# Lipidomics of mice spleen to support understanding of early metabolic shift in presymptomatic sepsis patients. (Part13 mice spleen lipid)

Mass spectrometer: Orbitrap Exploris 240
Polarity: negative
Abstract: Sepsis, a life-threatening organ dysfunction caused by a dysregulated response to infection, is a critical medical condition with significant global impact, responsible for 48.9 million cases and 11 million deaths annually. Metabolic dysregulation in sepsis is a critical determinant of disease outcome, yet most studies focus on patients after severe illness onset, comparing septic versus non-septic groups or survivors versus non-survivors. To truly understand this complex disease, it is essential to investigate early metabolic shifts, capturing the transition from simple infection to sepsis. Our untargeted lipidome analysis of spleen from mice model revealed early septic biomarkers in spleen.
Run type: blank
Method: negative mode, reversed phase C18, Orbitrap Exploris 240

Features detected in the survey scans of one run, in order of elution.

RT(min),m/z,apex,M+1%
7.80,420.841,5.5e4,-
7.80,482.811,5.0e4,-
7.80,227.796,3.7e4,-
7.80,233.930,3.4e4,-
7.80,522.195,2.4e4,-
7.80,223.900,2.3e4,-
7.81,836.778,3.0e4,-
7.81,617.227,2.4e4,-
7.83,634.821,2.9e4,-
7.83,436.877,2.4e4,-
7.83,306.859,2.2e4,-
7.84,247.840,2.9e4,-
7.84,201.822,2.2e4,-
7.84,650.795,2.1e4,-
7.85,622.857,3.7e4,-
7.85,574.177,3.0e4,-
7.85,505.802,2.3e4,-
7.85,525.866,2.3e4,-
7.86,582.812,2.8e4,-
7.86,306.909,2.6e4,-
7.87,388.874,3.4e4,-
7.87,450.845,2.2e4,-
7.88,780.759,2.8e4,-
7.88,211.949,2.4e4,-
7.89,712.775,3.5e4,-
7.89,206.966,2.8e4,-
7.89,305.900,2.8e4,-
7.90,774.809,3.2e4,-
7.90,424.843,2.2e4,-
7.92,588.820,3.2e4,-
7.94,238.871,3.2e4,-
7.94,566.774,2.1e4,-
7.95,768.791,3.4e4,-
7.95,328.880,2.5e4,-
7.95,238.932,2.5e4,-
7.95,517.113,2.3e4,-
7.97,634.822,2.5e4,-
7.97,508.817,2.4e4,-
7.98,208.936,2.6e4,-
7.99,278.828,5.1e4,-
7.99,541.840,2.5e4,-
7.99,262.857,2.1e4,-
8.00,203.845,3.2e4,-
8.00,258.916,2.9e4,-
8.00,334.939,2.3e4,-
8.02,203.060,2.1e4,-
8.03,246.853,2.4e4,-
8.04,660.825,3.6e4,-
8.04,943.204,3.0e4,-
8.04,214.783,2.7e4,-
8.05,951.234,5.3e4,-
8.05,1068.068,3.2e4,-
8.05,520.832,3.0e4,-
8.05,367.906,2.7e4,-
8.05,211.949,2.6e4,-
8.06,313.079,2.9e4,-
8.06,450.845,2.3e4,-
8.07,306.919,3.2e4,-
8.08,952.235,5.6e4,-
8.08,722.796,3.2e4,-
8.08,379.156,2.6e4,-
8.08,212.947,2.2e4,-
8.09,222.811,4.4e4,-
8.09,565.281,3.9e4,-
8.09,280.905,2.9e4,-
8.09,506.133,2.9e4,-
8.10,326.904,2.9e4,-
8.10,243.947,2.2e4,-
8.11,234.912,3.1e4,-
8.11,500.141,2.8e4,-
8.11,304.903,2.8e4,-
8.11,293.884,2.1e4,-
8.12,310.905,5.2e4,-
8.12,608.193,4.6e4,-
8.12,985.522,4.1e4,-
8.12,625.804,2.4e4,-
8.12,212.929,2.4e4,-
8.14,297.908,5.5e4,-
8.14,299.919,5.2e4,-
8.14,618.785,5.1e4,-
8.14,285.853,5.0e4,-
8.14,934.583,5.0e4,-
8.14,318.937,4.7e4,-
8.14,429.876,4.3e4,-
8.14,233.915,4.2e4,-
8.14,482.811,3.9e4,-
8.14,343.909,3.9e4,-
8.14,550.797,3.4e4,-
8.14,211.831,2.9e4,-
8.14,535.289,2.8e4,-
8.14,281.950,2.7e4,-
8.14,448.099,2.2e4,-
8.14,202.940,2.2e4,-
8.15,313.054,5.5e4,-
8.15,217.850,5.3e4,-
8.15,495.108,4.5e4,-
8.15,315.965,4.3e4,-
8.15,354.913,3.5e4,-
8.15,495.844,2.9e4,-
8.15,223.848,2.3e4,-
8.15,306.859,2.1e4,-
8.16,351.941,5.2e4,-
8.16,1125.508,5.1e4,-
8.16,856.565,4.6e4,59
8.16,1001.566,4.0e4,87
8.16,574.177,3.7e4,-
8.16,626.253,3.6e4,-
8.16,309.174,3.3e4,-
8.16,1001.503,2.9e4,-
8.16,864.586,2.6e4,-
8.16,410.812,2.6e4,-
8.17,307.897,5.4e4,-
8.17,606.195,5.3e4,-
8.17,359.973,4.2e4,-
8.17,911.584,4.2e4,62
8.17,988.529,4.1e4,-
8.17,522.195,3.5e4,-
8.17,273.918,3.5e4,-
8.17,204.940,3.4e4,-
8.17,265.887,3.2e4,-
8.17,277.821,2.8e4,-
8.17,454.134,2.7e4,-
8.17,798.657,2.5e4,-
8.17,233.930,2.3e4,-
8.18,265.850,5.7e4,-
8.18,1057.520,4.9e4,-
8.18,505.137,4.8e4,-
8.18,814.594,4.7e4,-
8.18,514.164,4.7e4,-
8.18,1056.517,4.4e4,-
8.18,274.960,4.3e4,-
8.18,246.965,4.3e4,-
8.18,420.068,3.6e4,-
8.18,222.985,3.5e4,-
8.18,465.247,2.9e4,-
8.18,933.522,2.9e4,-
8.18,238.871,2.8e4,-
8.19,309.895,3.5e4,-
8.19,1011.523,2.5e4,77
8.19,1126.512,2.3e4,-
8.20,222.842,4.2e4,-
8.20,917.536,3.7e4,-
8.20,225.002,2.7e4,-
8.20,257.955,2.5e4,-
8.20,275.906,2.4e4,-
8.20,297.003,2.3e4,-
8.20,585.821,2.2e4,-
8.21,220.845,5.5e4,-
8.21,923.550,3.6e4,-
8.21,421.841,3.1e4,-
8.21,1193.493,2.6e4,-
8.22,271.007,5.2e4,-
8.22,881.565,4.7e4,82
8.23,328.880,2.7e4,-
8.23,323.900,2.5e4,-
8.23,315.833,2.3e4,-
8.23,246.892,2.2e4,-
8.24,211.949,2.3e4,-
8.24,293.884,2.2e4,-
8.26,323.997,2.3e4,-
8.26,687.774,2.3e4,-
8.27,225.799,5.3e4,-
8.27,462.879,2.7e4,-
8.27,650.793,2.7e4,-
8.29,654.807,4.9e4,-
8.29,227.796,3.4e4,-
8.29,201.822,2.6e4,-
8.29,544.839,2.1e4,-
8.31,550.798,2.3e4,-
8.32,842.733,2.5e4,-
8.32,214.783,2.4e4,-
8.33,206.967,2.6e4,-
8.33,712.774,2.5e4,-
8.33,257.955,2.4e4,-
8.34,234.158,2.3e4,-
8.34,650.800,2.2e4,-
8.37,247.840,2.4e4,-
8.38,616.839,2.6e4,-
8.39,544.184,2.3e4,-
8.40,842.796,2.2e4,-
8.41,243.947,2.3e4,-
8.41,379.156,2.2e4,-
8.41,625.802,2.1e4,-
8.42,441.892,2.6e4,-
8.43,456.862,5.3e4,-
8.43,388.874,2.9e4,-
8.43,322.873,2.1e4,-
8.44,588.820,2.3e4,-
8.45,208.936,2.6e4,-
8.47,495.844,2.5e4,-
8.48,515.115,3.8e4,-
8.49,432.857,2.8e4,-
8.50,257.955,2.5e4,-
8.50,530.867,2.2e4,-
8.53,212.911,5.8e4,-
8.53,517.112,2.6e4,-
8.53,299.905,2.4e4,-
8.53,329.085,2.3e4,-
8.54,784.764,2.1e4,-
8.56,336.931,2.2e4,-
